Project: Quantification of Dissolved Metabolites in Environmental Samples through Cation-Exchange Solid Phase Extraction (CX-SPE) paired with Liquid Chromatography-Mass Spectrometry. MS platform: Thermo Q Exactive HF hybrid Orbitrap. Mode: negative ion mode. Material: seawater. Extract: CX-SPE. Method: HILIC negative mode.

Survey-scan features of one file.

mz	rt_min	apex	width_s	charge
182.047	19.09	5.2e4	50	-
206.068	19.09	4.2e4	26	-
170.047	19.09	3.8e4	24	-
114.935	19.11	7.7e4	8	-
212.017	19.12	7.3e4	55	-
211.063	19.12	3.6e4	17	-
115.075	19.14	1.6e5	437	-
125.899	19.14	6.1e4	46	-
143.035	19.14	5.9e4	9	-
230.069	19.14	4.6e4	38	-
244.084	19.14	4.5e4	15	-
124.059	19.14	4.2e4	8	-
197.083	19.14	4.2e4	41	-
152.082	19.14	3.6e4	27	-
61.116	19.16	1.6e5	16	-
66.017	19.16	3.8e4	7	-
96.984	19.21	8.1e4	14	-
136.014	19.21	4.3e4	11	-
339.200	19.21	3.7e4	31	-
118.004	19.21	3.5e4	21	-
61.027	19.22	6.6e4	21	-
79.956	19.22	4.1e4	103	-
173.035	19.31	5.8e4	22	-
246.898	19.32	4.0e4	38	-
134.071	19.34	1.4e5	37	-
117.020	19.34	1.2e5	11	-
108.039	19.34	1.2e5	17	-
187.073	19.34	5.7e4	10	-
158.055	19.34	4.8e4	10	-
154.025	19.34	4.2e4	19	-
152.082	19.34	4.1e4	10	-
259.095	19.34	4.0e4	26	-
66.017	19.34	3.6e4	10	-
94.004	19.35	1.4e5	10	-
139.051	19.35	1.3e5	25	-
104.024	19.35	1.2e5	6	-
176.057	19.35	8.0e4	24	-
143.035	19.35	7.4e4	12	-
226.073	19.35	6.4e4	22	-
132.039	19.35	6.0e4	35	-
